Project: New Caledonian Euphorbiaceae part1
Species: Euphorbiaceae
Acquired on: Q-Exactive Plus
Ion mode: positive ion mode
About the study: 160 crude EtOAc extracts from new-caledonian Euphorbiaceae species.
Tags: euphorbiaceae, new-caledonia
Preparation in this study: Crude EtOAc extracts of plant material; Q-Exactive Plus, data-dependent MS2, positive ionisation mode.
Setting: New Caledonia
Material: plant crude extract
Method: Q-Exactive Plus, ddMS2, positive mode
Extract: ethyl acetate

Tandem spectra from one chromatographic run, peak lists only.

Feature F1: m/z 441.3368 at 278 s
mzs = [423.3264,217.1589,205.1590,203.1433,201.1641,191.1432,189.1639,187.1481,177.1641,175.1484,173.1327,161.1324,159.1170,147.1166,145.1011,135.1169,133.1015,121.1014,119.0859,109.1016,107.0860,95.0860]
intensities = [47.4,41.9,81.4,100.0,26.0,13.7,18.7,16.0,24.1,21.9,13.1,14.5,24.2,12.4,19.2,17.0,18.9,28.4,19.5,20.7,25.1,23.3]

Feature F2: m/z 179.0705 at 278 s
mzs = [179.0704,164.0468,155.9748,152.0794,151.0754,145.0333,137.0598,136.0518,136.0278,134.9566,133.0648,123.0806,121.0649,119.0492,118.0418,109.0650,108.0572,103.0545,93.0702,91.0547,81.0340,79.0546]
intensities = [100.0,8.0,4.0,5.3,94.4,9.9,7.7,8.7,5.8,4.3,21.9,28.3,7.6,15.5,4.4,5.6,7.7,7.7,11.5,32.1,13.2,4.9]

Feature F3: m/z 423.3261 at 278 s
mzs = [423.3268,217.1588,205.1588,203.1431,201.1636,191.1429,189.1637,187.1482,177.1636,177.1273,175.1480,173.1323,159.1169,145.1012,135.1168,133.1012,121.1014,119.0857,109.1015,107.0858,95.0859,63.9267]
intensities = [55.9,82.6,78.9,100.0,38.0,21.7,40.2,59.3,25.4,22.5,38.3,23.0,42.5,35.4,23.7,34.8,42.8,51.6,27.5,32.7,45.7,26.0]

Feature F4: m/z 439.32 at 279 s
mzs = [439.3235,421.3108,217.1221,215.1441,203.1430,201.1636,201.1275,187.1482,185.1325,175.1479,161.1324,159.1166,147.1167,145.1014,135.1169,133.1013,121.1017,119.0859,109.1016,107.0859,95.0859,81.0704]
intensities = [37.3,36.2,84.5,35.8,23.9,27.0,100.0,43.9,26.0,25.6,24.2,34.4,24.0,30.3,29.2,38.6,36.6,40.6,30.3,38.9,46.2,29.3]

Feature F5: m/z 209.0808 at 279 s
mzs = [209.0808,192.0737,191.0702,179.0702,167.0703,163.0753,161.0596,149.0596,135.0804,133.0649,105.0702,103.0545]
intensities = [64.5,6.8,100.0,14.5,5.3,3.9,24.1,2.3,4.3,2.3,5.0,2.9]

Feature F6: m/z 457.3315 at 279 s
mzs = [457.3341,417.0651,219.1383,217.1229,215.1433,201.1277,187.1480,183.1171,173.1326,163.0755,161.0961,159.1170,149.0961,145.1010,135.1175,133.1012,121.1017,119.0862,109.1016,107.0862,95.0861,63.9017]
intensities = [15.6,9.9,80.2,25.2,17.6,100.0,10.4,11.8,12.0,21.6,11.8,9.9,9.8,9.9,10.5,13.7,13.9,10.4,14.2,9.9,11.7,23.8]

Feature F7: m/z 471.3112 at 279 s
mzs = [471.3084,233.1170,217.1224,215.1430,201.1275,199.1123,189.1639,189.1275,187.1482,187.1118,173.1325,159.1171,147.1173,145.1017,135.1169,133.1014,123.1173,121.1015,119.0858,109.1015,107.0859,95.0861]
intensities = [56.1,43.3,91.1,43.3,100.0,22.0,22.7,22.8,25.5,27.3,25.1,35.1,27.4,22.3,22.5,37.7,23.1,50.3,50.0,44.4,31.9,35.0]

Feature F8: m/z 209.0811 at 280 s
mzs = [209.0809,192.0737,191.0703,180.0735,179.0703,167.0703,163.0755,162.0631,161.0598,149.0600,135.0806,133.0649,105.0703,103.0546,79.0548]
intensities = [58.4,23.0,100.0,2.8,13.6,4.9,3.9,5.2,26.9,2.6,4.8,3.2,7.2,3.8,2.2]

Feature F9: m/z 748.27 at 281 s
mzs = [386.1286,385.1249,384.1189,371.1020,370.0994,369.0952,315.0842,232.0667,231.0625,223.8252]
intensities = [26.2,100.0,11.6,3.2,18.6,19.4,2.6,3.3,19.7,2.0]

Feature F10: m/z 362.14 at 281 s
mzs = [347.1134,343.1174,331.1170,330.1057,329.1018,315.0858,313.1067,301.1066,299.0911,209.0809,195.0653,193.0496,191.0703,179.0697,177.0547,168.0752,167.0703,166.0625,137.0598,123.0443,120.0571,107.0495]
intensities = [5.7,7.3,13.0,3.8,14.3,6.6,5.2,4.4,3.9,100.0,13.6,9.2,27.9,5.2,5.4,6.5,46.1,13.3,9.1,3.9,4.2,9.0]

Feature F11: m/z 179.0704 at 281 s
mzs = [179.0706,164.0467,161.0597,155.9751,152.0788,151.0756,145.0337,137.0602,136.0520,136.0284,133.0650,123.0808,121.0650,119.0495,118.0418,109.0655,108.0573,103.0546,93.0704,91.0548,81.0340,79.0548]
intensities = [100.0,6.3,11.5,4.6,4.2,88.0,7.4,9.1,9.1,3.4,22.6,24.1,6.8,15.0,4.3,5.9,6.9,8.8,11.0,24.1,11.2,4.7]

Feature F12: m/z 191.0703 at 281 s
mzs = [191.0705,176.0473,163.0758,161.0599,149.0600,148.0518,146.0365,135.1169,135.0807,133.0651,131.0493,123.0444,121.0651,120.0575,118.0417,115.0548,105.9634,105.0703,103.0547,95.0497,91.0548,79.0549]
intensities = [100.0,12.1,14.2,95.3,10.0,14.6,45.2,8.2,33.8,26.5,15.1,12.4,8.0,10.3,10.7,8.7,8.7,95.0,62.0,10.4,18.5,38.3]

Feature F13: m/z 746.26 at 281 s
mzs = [385.1254,384.1182,383.1111,370.0970,369.0949,355.1147,351.0843,231.0636]
intensities = [25.4,54.4,7.6,15.1,100.0,2.5,5.5,12.0]

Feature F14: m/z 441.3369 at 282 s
mzs = [423.3281,217.1592,205.1589,203.1435,201.1635,201.1282,189.1641,187.1482,177.1643,175.1485,159.1167,147.1173,145.1011,135.1172,133.1013,123.1172,121.1017,119.0860,109.1016,107.0860,95.0861,81.0703]
intensities = [30.5,42.6,73.9,100.0,27.0,30.0,23.8,27.7,22.4,33.7,29.1,25.4,29.0,32.2,31.9,24.5,41.5,31.1,27.3,34.3,44.8,26.6]

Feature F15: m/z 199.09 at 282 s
mzs = [199.0864,181.0758,180.0738,179.0705,157.0752,156.0738,155.0704,153.0809,152.0789,151.0755,138.0635,134.0684,124.0840,120.0529,92.0581]
intensities = [11.9,19.1,100.0,4.2,2.4,12.4,3.7,5.4,39.9,7.3,2.3,4.2,4.3,2.5,2.1]

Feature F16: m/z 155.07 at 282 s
mzs = [155.0704,131.9744,113.9640,90.9482,72.9378]
intensities = [29.0,25.4,100.0,15.2,53.5]

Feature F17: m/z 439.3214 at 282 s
mzs = [421.3108,403.3015,217.1220,215.1433,203.1425,202.1306,201.1275,187.1483,175.1481,173.1324,161.1324,159.1169,149.1330,147.1169,135.1170,133.1013,123.1171,121.1016,119.0858,109.1014,107.0858,95.0861]
intensities = [8.1,9.2,9.8,24.2,9.0,9.1,100.0,17.6,9.3,17.0,9.1,10.8,10.7,11.2,10.3,13.3,10.7,15.0,11.2,14.1,13.3,13.2]

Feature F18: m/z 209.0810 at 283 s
mzs = [209.0810,192.0737,191.0704,179.0704,167.0705,163.0760,161.0598,135.0805,133.0647,105.0703,103.0548,63.9281,63.9244]
intensities = [63.4,7.4,100.0,12.7,4.5,2.9,25.3,5.2,2.3,6.1,2.7,2.4,3.8]

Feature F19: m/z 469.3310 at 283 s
mzs = [423.3273,405.3174,255.2105,253.1953,235.1701,201.1637,199.1483,189.1644,187.1482,177.1635,175.1482,173.1324,165.1276,159.1166,157.1013,147.1167,133.1015,121.1014,119.0857,109.1015,107.0858,95.0858]
intensities = [42.1,34.9,33.9,41.1,35.8,66.7,46.3,31.6,87.9,40.0,91.3,60.5,34.8,53.7,32.5,32.6,50.1,42.7,100.0,39.2,35.2,35.4]

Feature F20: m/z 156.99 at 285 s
mzs = [133.9746,126.9554,125.0026,116.9726,115.9642,114.9651,113.9639,110.0715,106.9922,97.0079,92.9484,78.9975,74.9381,72.9377,64.0091,53.9398]
intensities = [19.7,3.2,31.0,2.1,100.0,2.3,2.8,3.1,24.1,9.8,9.7,4.3,31.1,2.7,2.3,2.6]

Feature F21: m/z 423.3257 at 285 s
mzs = [423.3280,253.1940,217.1586,205.1583,203.1432,201.1633,199.1484,189.1633,187.1478,185.1323,177.1635,175.1479,173.1324,161.1327,149.1323,135.1167,133.1013,121.1015,119.0855,109.1013,107.0860,95.0858]
intensities = [39.5,16.9,100.0,28.6,72.1,21.7,15.2,24.2,36.3,20.0,18.0,26.5,17.0,18.6,16.3,15.5,22.9,23.6,15.7,18.0,26.2,24.4]

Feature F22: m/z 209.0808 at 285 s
mzs = [209.0807,193.0874,192.0735,191.0701,180.0736,179.0701,178.0623,167.0702,165.0910,163.0754,162.0629,161.0596,149.0596,137.0595,135.0804,133.0649,105.0701,103.0546]
intensities = [56.3,4.7,22.7,100.0,3.2,13.7,4.1,5.3,2.2,3.8,5.1,27.1,2.8,2.4,4.6,3.6,6.9,3.9]

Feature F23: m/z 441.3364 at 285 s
mzs = [441.3376,423.3257,217.1586,205.1587,203.1430,201.1642,189.1637,187.1480,175.1480,173.1329,161.1326,159.1167,147.1172,145.1014,135.1167,133.1013,121.1013,119.0858,109.1015,107.0859,95.0859,81.0703]
intensities = [25.5,29.4,39.8,34.0,100.0,11.6,14.2,12.8,15.1,13.3,14.2,17.3,11.0,11.2,13.1,19.1,19.9,17.6,22.2,15.3,39.3,10.5]

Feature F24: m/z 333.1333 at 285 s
mzs = [318.1060,317.1023,301.1063,300.0938,299.0919,269.0109,210.0841,209.0808,196.0722,195.0651,193.0498,191.0702,181.0494,179.0703,178.0623,161.0593,138.0632,137.0599,136.0519,107.0495]
intensities = [2.1,6.1,2.2,2.0,4.2,3.9,6.0,100.0,2.6,3.6,10.6,29.8,5.3,5.4,4.0,2.8,2.1,10.4,3.7,3.1]

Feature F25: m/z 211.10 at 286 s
mzs = [211.0972,194.0895,193.0862,192.0734,180.0736,179.0657,178.0623,175.0754,166.0942,165.0909,162.0627,161.0598,147.0802,137.0596,133.0646,105.0701,57.0330]
intensities = [20.3,6.6,85.8,27.6,3.4,7.1,100.0,3.4,3.3,46.4,7.8,2.9,2.1,35.9,3.2,2.1,3.4]

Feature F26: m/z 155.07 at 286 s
mzs = [155.0701,131.9742,113.9638,90.9481,72.9376]
intensities = [30.3,27.8,100.0,16.8,52.3]

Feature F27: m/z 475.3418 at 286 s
mzs = [237.1478,219.1380,205.1585,187.1479,173.1324,161.1323,159.1168,147.1168,135.1168,133.1011,121.1012,119.0855,115.0755,109.1014,109.0651,107.0858,99.0444,97.0651,95.0859,95.0495,81.0703,69.0704]
intensities = [28.1,42.0,35.6,29.5,32.2,23.2,52.0,24.3,24.6,40.9,36.0,33.6,46.6,44.9,33.2,35.4,100.0,36.3,39.4,47.4,30.7,35.8]

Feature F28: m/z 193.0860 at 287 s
mzs = [193.0857,179.0660,178.0623,165.0909,165.0540,163.0392,150.0675,147.0804,138.0631,137.0958,137.0596,135.0802,135.0438,133.0649,133.0282,124.0519,109.0650,107.9599,105.0700,91.0545]
intensities = [24.3,4.6,100.0,37.1,2.9,11.4,4.2,4.1,3.1,2.7,67.2,4.8,3.0,9.5,2.8,3.8,3.3,3.0,9.3,4.1]

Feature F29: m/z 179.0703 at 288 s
mzs = [179.0703,164.0469,155.9752,151.0753,145.0334,137.0598,136.0518,136.0283,134.9565,133.0648,123.0806,121.0648,119.0493,118.0415,109.0650,108.0571,103.0545,93.0703,91.0546,81.0340,79.0548,64.0132]
intensities = [100.0,8.4,5.8,95.4,5.5,9.0,9.5,4.3,4.4,23.8,27.1,9.4,15.8,5.0,6.8,7.1,7.3,10.3,30.0,15.0,6.1,6.1]

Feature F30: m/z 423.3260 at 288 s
mzs = [423.3265,253.1949,205.1587,203.1431,201.1636,199.1480,189.1638,187.1485,175.1481,163.1478,161.1321,159.1167,145.1008,135.1170,133.1012,121.1013,119.0857,109.1014,107.0856,95.0859,81.0703,63.9328]
intensities = [100.0,73.6,43.0,61.7,55.3,35.9,67.1,56.3,66.8,51.8,45.9,52.2,42.6,43.3,47.7,58.1,56.6,62.6,60.0,69.8,36.0,41.8]

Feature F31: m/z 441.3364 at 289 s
mzs = [441.3380,423.3273,253.1947,217.1586,205.1586,203.1428,201.1634,189.1637,187.1472,177.1640,175.1479,163.1479,161.1322,159.1168,147.1165,133.1012,121.1013,119.0855,109.1012,107.0858,95.0858,81.0704]
intensities = [30.5,32.3,31.3,56.0,58.6,91.4,48.9,100.0,35.1,40.7,58.6,26.6,64.4,36.1,26.1,46.5,74.7,49.2,46.3,41.7,68.1,47.1]

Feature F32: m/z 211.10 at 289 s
mzs = [211.0965,194.0892,193.0860,192.0736,179.0655,178.0623,175.0749,166.0945,165.0909,162.0632,161.0594,147.0798,138.0621,137.0596,133.0646,119.9565,105.0695,57.0335]
intensities = [22.6,8.6,91.8,14.1,6.4,100.0,4.6,3.3,49.4,3.4,3.0,2.5,2.1,38.7,3.1,2.0,2.4,4.2]

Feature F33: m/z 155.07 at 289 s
mzs = [155.0701,131.9742,113.9638,90.9480,72.9376]
intensities = [25.0,26.2,100.0,15.8,55.1]

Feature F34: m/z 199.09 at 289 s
mzs = [181.0754,180.0734,179.0704,157.0749,156.0735,155.0700,153.0807,152.0786,151.0753,138.0632,134.0680,128.9508,124.0839,120.0525,74.0970]
intensities = [18.5,100.0,4.3,2.2,12.2,3.5,6.0,41.0,7.7,2.7,4.9,2.4,4.6,2.5,2.0]

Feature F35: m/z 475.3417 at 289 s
mzs = [237.1479,219.1378,205.1588,173.1320,161.1324,159.1167,135.1169,133.1011,123.1170,123.0804,121.1012,119.0856,115.0755,109.1013,109.0651,107.0859,99.0444,97.0651,95.0860,95.0494,81.0705,69.0705]
intensities = [34.6,53.0,39.0,33.5,29.5,51.8,32.4,40.3,28.3,28.9,51.1,33.8,53.4,50.0,34.3,34.6,100.0,29.9,37.6,42.0,29.9,31.2]

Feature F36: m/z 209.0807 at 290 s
mzs = [209.0807,203.9382,192.0736,191.0701,179.0701,167.0702,163.0754,161.0596,149.0594,135.0804,133.0648,117.9596,105.0702,103.0545]
intensities = [58.0,2.8,7.4,100.0,15.2,5.6,3.5,24.8,2.3,4.3,2.4,5.1,5.2,3.1]

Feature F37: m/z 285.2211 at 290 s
mzs = [285.2212,267.2105,233.8998,229.1596,227.1797,211.1479,201.1638,173.1320,171.1166,159.1169,147.1167,145.1008,131.0853,121.1012,119.0856,109.1015,107.0859,105.0702,95.0859,93.0701,83.0494,81.0703]
intensities = [100.0,49.0,10.3,12.8,15.0,16.7,10.4,19.4,10.6,13.8,11.1,15.5,13.5,10.5,11.9,23.5,18.0,15.6,16.1,10.6,16.2,11.0]

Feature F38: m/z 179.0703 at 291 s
mzs = [179.0703,164.0468,155.9746,152.0788,151.0753,145.0333,137.0598,136.0518,134.9563,133.0648,123.0805,121.0649,119.0493,118.0412,109.0651,108.0571,103.0545,95.0496,93.0701,91.0546,81.0339,79.0547]
intensities = [100.0,6.8,7.8,4.5,90.6,8.4,11.0,9.0,4.4,27.1,26.0,9.2,17.3,5.4,5.8,5.7,6.0,4.4,9.2,27.5,15.8,5.1]

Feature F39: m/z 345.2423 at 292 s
mzs = [285.2209,267.2106,239.1793,199.1479,187.1481,173.1324,171.1168,161.1322,159.1168,147.1167,145.1009,135.1168,133.1012,121.1013,119.0857,109.1013,107.0857,105.0702,95.0859,93.0703,81.0702,63.9281]
intensities = [100.0,99.8,33.0,42.1,35.1,61.1,30.6,40.6,48.8,60.8,43.7,32.9,57.8,62.1,47.8,69.8,52.9,38.2,48.5,35.3,36.5,34.3]

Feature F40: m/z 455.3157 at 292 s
mzs = [455.3152,437.3053,419.2934,231.1379,218.1259,217.1223,213.1277,203.1428,199.1114,189.1636,189.1276,161.0597,151.0755,147.1167,133.1012,123.1171,121.1015,119.0856,109.1015,107.0858,95.0861,63.9316]
intensities = [25.8,18.2,3.5,20.0,9.4,100.0,3.5,3.8,7.2,7.3,10.6,12.9,6.3,3.6,8.7,3.5,5.5,5.7,6.8,5.1,5.4,6.5]

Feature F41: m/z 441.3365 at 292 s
mzs = [423.3289,217.1589,205.1587,203.1431,201.1637,191.1430,189.1639,187.1475,177.1637,177.1273,175.1479,161.1328,159.1169,147.1167,135.1170,133.1012,121.1014,119.0857,109.1014,107.0859,95.0860,81.0705]
intensities = [56.4,69.6,100.0,88.5,30.5,39.3,40.6,35.9,40.4,30.4,41.1,27.2,33.9,30.9,28.0,39.3,55.9,44.6,40.1,52.1,47.5,28.9]

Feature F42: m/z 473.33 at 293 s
mzs = [473.3266,455.3148,437.3040,419.2952,235.1317,217.1219,205.1588,189.1272,187.1478,177.1273,173.1326,161.1320,159.1171,147.1171,145.1009,133.1012,121.1012,119.0855,109.1013,107.0858,95.0858,64.0115]
intensities = [62.2,63.5,77.9,48.0,54.6,70.4,54.9,59.4,65.8,52.8,62.3,51.1,60.7,73.7,43.3,95.7,100.0,79.6,79.7,82.3,79.8,76.9]

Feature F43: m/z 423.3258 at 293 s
mzs = [423.3255,217.1586,213.1636,205.1586,203.1429,201.1636,189.1635,187.1480,177.1635,177.1274,175.1480,173.1325,161.1324,159.1167,145.1011,133.1012,121.1013,119.0857,109.1014,107.0857,95.0859,69.0705]
intensities = [32.7,71.5,26.9,51.3,69.3,55.4,53.2,100.0,23.2,29.7,29.6,24.7,24.9,49.9,38.3,33.3,35.2,45.4,37.6,32.0,43.9,31.0]

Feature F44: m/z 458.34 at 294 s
mzs = [458.3350,219.1386,205.1586,203.1431,191.1433,189.1637,187.1482,177.1272,175.1480,173.1325,161.1325,159.1170,147.1168,145.1012,135.1167,133.1012,121.1013,119.0857,109.1014,107.0858,95.0859,95.0494]
intensities = [51.5,73.6,84.0,72.7,58.7,54.7,88.7,58.3,59.2,73.6,63.1,72.6,62.1,58.2,62.9,100.0,98.1,75.7,85.1,78.5,91.9,51.1]

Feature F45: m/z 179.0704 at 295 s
mzs = [179.0704,174.9852,164.0466,155.9750,151.0753,145.0332,137.0598,136.0517,133.0648,123.0805,121.0651,119.0493,118.0414,109.0651,108.0574,103.0546,96.9380,95.0496,93.0703,91.0547,81.0340,64.0611]
intensities = [99.0,4.7,8.6,7.3,100.0,9.2,11.7,8.4,26.8,28.5,8.6,16.1,4.0,6.0,8.1,9.6,4.2,4.8,11.4,29.0,13.5,10.7]

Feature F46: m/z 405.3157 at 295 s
mzs = [405.3141,217.1589,215.1792,213.1638,212.1184,205.1584,203.1436,201.1640,199.1477,189.1635,187.1481,185.1327,183.1168,171.1174,161.1323,159.1169,145.1012,133.1012,119.0858,107.0859,95.0859,69.0703]
intensities = [62.5,21.9,24.5,41.0,33.9,27.7,45.4,60.2,44.2,22.8,100.0,50.4,23.1,25.1,31.0,69.8,45.3,29.4,43.7,27.4,33.4,23.5]

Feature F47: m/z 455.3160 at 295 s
mzs = [455.3164,437.3050,231.1376,218.1255,217.1222,203.1432,201.1271,189.1629,189.1274,177.1273,173.1321,159.1166,147.1165,145.1009,135.1171,133.1012,121.1011,119.0859,109.1014,107.0858,95.0858,63.9274]
intensities = [17.1,8.7,15.0,8.9,100.0,10.7,9.5,7.4,13.5,7.0,7.7,8.2,7.9,7.7,7.1,9.9,9.0,9.8,9.7,9.3,10.3,8.0]

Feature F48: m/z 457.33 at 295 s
mzs = [457.3324,439.3193,219.1385,218.1259,217.1220,205.1586,203.1431,201.1641,201.1275,187.1481,175.1483,173.1326,161.1325,159.1167,147.1169,135.1168,133.1012,121.1014,119.0857,109.1015,107.0858,95.0858]
intensities = [82.5,44.7,72.7,46.4,39.6,100.0,98.4,39.7,58.8,59.1,43.7,54.6,43.3,60.8,47.5,53.6,75.8,82.3,66.1,69.1,59.9,72.9]

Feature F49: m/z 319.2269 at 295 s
mzs = [301.2160,283.2056,255.2106,245.1534,231.1377,189.1272,185.1328,161.1321,159.1172,149.0963,147.1168,135.1169,133.1010,127.1117,121.1013,119.0856,109.1014,107.0857,95.0859,93.0702,83.0860,55.0549]
intensities = [67.3,28.4,41.6,22.4,37.4,32.4,26.5,42.0,16.8,21.0,17.5,35.2,23.9,65.9,33.8,17.8,100.0,28.6,44.1,17.7,74.4,45.9]

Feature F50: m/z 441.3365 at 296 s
mzs = [423.3261,217.1589,205.1589,203.1431,201.1638,191.1431,189.1639,187.1480,177.1638,175.1479,173.1325,161.1330,159.1168,147.1170,145.1010,133.1014,121.1014,119.0857,109.1014,107.0860,95.0859,69.0704]
intensities = [55.3,54.7,96.3,100.0,25.3,24.8,36.0,24.5,35.8,31.9,21.4,21.2,31.1,20.9,23.8,28.3,54.1,28.8,35.1,28.6,42.1,27.2]

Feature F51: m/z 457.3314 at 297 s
mzs = [219.1377,215.1441,206.1625,205.1587,203.1431,201.1275,189.1638,187.1483,177.1276,175.1479,173.1320,161.1325,159.1172,147.1171,145.1016,135.1165,133.1014,121.1012,119.0858,109.1015,107.0860,95.0859]
intensities = [50.1,24.4,24.4,100.0,36.9,49.0,31.3,35.9,22.4,32.6,30.3,29.8,39.9,29.0,32.6,27.0,35.2,44.2,52.3,52.1,46.9,52.6]

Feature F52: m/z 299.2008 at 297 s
mzs = [299.2005,255.2107,161.0962,149.0965,148.0884,147.0803,145.1011,135.0806,133.1013,123.1170,122.0730,121.1015,119.0858,109.1014,109.0652,107.0859,105.0702,95.0859,95.0496,93.0703,81.0704,67.0549]
intensities = [100.0,14.5,14.5,16.5,24.9,16.3,16.8,25.2,16.8,18.7,37.1,19.6,20.4,25.2,17.4,21.6,14.8,19.8,72.3,16.4,15.6,29.3]

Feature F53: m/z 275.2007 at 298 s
mzs = [275.2006,163.1115,159.1168,149.0961,147.1168,145.1013,133.1013,131.0857,121.1012,119.0858,109.1015,107.0858,105.0703,95.0859,93.0704,91.0547,83.0860,81.0704,79.0549,69.0705,67.0549,55.0550]
intensities = [94.5,28.1,27.4,47.4,52.9,43.1,100.0,29.0,29.7,67.4,25.8,40.6,70.5,46.8,40.6,37.5,23.2,49.9,25.7,19.7,26.0,24.6]

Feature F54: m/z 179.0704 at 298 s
mzs = [179.0704,174.9845,164.0468,155.9749,152.0787,151.0753,145.0335,137.0596,136.0519,136.0289,133.0648,123.0806,121.0650,119.0493,109.0653,108.0572,103.0548,96.9381,93.0704,91.0547,81.0340,79.0547]
intensities = [100.0,4.6,7.2,8.8,4.1,98.0,10.2,8.9,8.3,4.9,22.7,29.0,8.4,14.9,5.8,6.9,7.0,4.4,9.1,27.0,14.4,5.9]

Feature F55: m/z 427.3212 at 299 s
mzs = [427.3212,412.2980,409.3077,397.2733,203.1431,201.1638,191.1430,189.1273,187.1480,177.1271,175.1488,161.1322,159.1169,135.1169,133.1013,123.1171,121.1015,119.0855,109.1015,107.0858,95.0859,64.0065]
intensities = [100.0,3.5,2.1,6.0,6.8,2.4,3.1,16.1,2.7,2.8,2.6,3.5,2.5,3.0,4.2,2.2,4.6,3.0,4.9,2.9,5.0,3.4]

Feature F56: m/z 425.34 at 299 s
mzs = [205.1587,203.1432,201.1637,189.1637,187.1480,177.1638,175.1483,173.1326,163.1480,161.1326,159.1170,147.1164,145.1012,135.1171,133.1012,121.1015,119.0857,109.1014,107.0858,95.0859,93.0703,81.0705]
intensities = [43.5,44.6,100.0,50.5,87.2,49.2,53.0,40.9,30.6,31.9,49.7,33.7,37.2,43.0,54.9,65.6,47.6,70.1,59.3,82.3,30.0,35.4]

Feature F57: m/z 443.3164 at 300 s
mzs = [443.3147,219.1385,205.1585,203.1428,201.1637,193.1230,187.1484,173.1326,161.1326,159.1164,151.1114,147.1166,145.1014,135.1167,133.1010,123.1172,121.1013,119.0854,109.1014,107.0860,95.0860,81.0704]
intensities = [57.6,40.6,61.1,49.4,47.3,43.4,46.2,49.9,38.9,48.2,65.6,45.6,38.6,44.9,69.8,55.0,100.0,39.1,71.7,64.3,66.4,41.4]

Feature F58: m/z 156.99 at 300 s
mzs = [133.9747,126.9556,125.0026,115.9643,114.9654,113.9639,110.0714,106.9922,97.0079,92.9485,78.9976,74.9381,72.9377]
intensities = [19.7,2.4,24.9,100.0,2.1,2.1,2.7,19.1,7.6,9.6,3.2,32.6,2.3]

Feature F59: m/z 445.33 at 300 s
mzs = [409.3092,205.1588,203.1427,195.1380,191.1431,187.1485,179.1429,177.1275,175.1483,173.1324,165.1274,161.1326,151.1116,147.1171,135.1172,133.1010,121.1014,119.0857,109.1016,107.0859,95.0860,63.9989]
intensities = [17.2,34.1,27.5,15.0,19.1,22.7,21.6,34.5,17.0,17.2,100.0,21.3,27.5,21.8,20.9,33.7,23.2,17.5,20.7,28.8,23.9,25.6]

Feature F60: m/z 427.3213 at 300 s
mzs = [427.3211,412.2977,397.2733,205.1591,203.1432,191.1432,190.1309,189.1274,187.1486,177.1275,173.1326,165.1272,161.1324,159.1169,135.1172,133.1014,123.1172,121.1016,119.0856,109.1014,107.0857,95.0859]
intensities = [100.0,4.1,9.8,4.3,9.2,4.7,6.1,23.0,4.8,6.8,5.0,8.6,5.2,4.4,4.6,7.4,4.1,5.3,4.9,5.9,5.8,6.9]
